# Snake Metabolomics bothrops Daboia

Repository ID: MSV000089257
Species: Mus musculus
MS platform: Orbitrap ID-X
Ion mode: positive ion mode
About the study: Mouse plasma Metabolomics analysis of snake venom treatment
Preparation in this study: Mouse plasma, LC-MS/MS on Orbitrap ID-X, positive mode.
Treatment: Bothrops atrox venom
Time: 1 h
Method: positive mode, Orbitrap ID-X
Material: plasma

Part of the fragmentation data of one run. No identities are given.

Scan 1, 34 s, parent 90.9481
72.937 100
90.948 88
55.935 18
57.935 5
65.039 4

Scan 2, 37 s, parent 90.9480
72.937 100
90.948 96
55.935 17
57.935 8

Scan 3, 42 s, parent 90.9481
90.948 100
72.937 98
55.935 18
57.935 5
58.904 3

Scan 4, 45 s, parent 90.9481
72.937 100
90.948 75
55.935 19
57.935 3

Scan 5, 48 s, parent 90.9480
72.937 100
90.948 89
55.935 15
66.979 3
52.961 3

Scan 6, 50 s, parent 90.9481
72.937 100
90.948 97
55.935 17
50.896 3

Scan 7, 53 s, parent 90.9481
72.937 100
90.948 92
55.935 16
68.041 3

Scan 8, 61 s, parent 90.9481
72.937 100
90.948 97
55.935 17
59.930 4
57.935 4

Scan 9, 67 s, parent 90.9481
72.937 100
90.948 90
55.935 17

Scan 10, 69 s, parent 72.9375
72.937 100
55.935 53
70.942 12
55.054 9
53.939 7
54.947 4
68.146 2
58.899 2
50.175 2
60.158 2

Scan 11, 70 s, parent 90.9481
72.937 100
90.948 95
55.935 18

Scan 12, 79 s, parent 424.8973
90.977 100
220.935 61
288.922 40

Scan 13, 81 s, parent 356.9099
90.977 100
220.935 60
288.922 15

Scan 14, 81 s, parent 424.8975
90.977 100
220.935 60
288.922 41

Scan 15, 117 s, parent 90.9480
72.937 100
90.948 75
55.935 14
84.946 5
65.039 5

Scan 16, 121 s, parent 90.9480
72.937 100
90.948 83
55.935 15
64.975 5

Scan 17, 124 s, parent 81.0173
65.994 100
81.017 54
63.007 16
64.014 6
64.986 5

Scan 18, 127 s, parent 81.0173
65.994 100
81.017 51
63.007 15
64.015 6
64.986 4

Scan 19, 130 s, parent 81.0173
65.994 100
81.017 53
63.007 15
64.014 6
64.986 4

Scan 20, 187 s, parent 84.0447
84.045 100
56.050 92

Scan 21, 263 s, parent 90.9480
72.937 100
90.948 66
55.935 14
58.943 5

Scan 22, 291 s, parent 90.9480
72.937 100
90.948 89
57.935 14
55.935 13
56.053 6

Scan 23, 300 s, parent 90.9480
72.937 100
90.948 84
55.935 21
57.935 8
88.913 5

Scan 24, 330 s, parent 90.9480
72.937 100
90.948 81
55.935 16
57.935 14

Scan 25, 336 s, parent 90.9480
72.937 100
90.948 73
55.935 14
57.935 5

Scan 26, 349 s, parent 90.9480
72.937 100
90.948 65
55.935 11
52.808 6
82.802 5
56.250 4
72.163 4
81.628 4

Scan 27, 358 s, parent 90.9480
72.937 100
90.948 61
55.935 17
57.935 10
66.994 6

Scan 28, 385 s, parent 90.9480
72.937 100
90.948 87
55.935 17
57.935 11
62.000 5

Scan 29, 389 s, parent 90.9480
72.937 100
90.948 63
55.935 12
79.054 5

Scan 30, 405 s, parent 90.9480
72.937 100
90.948 72
55.935 15
85.009 7
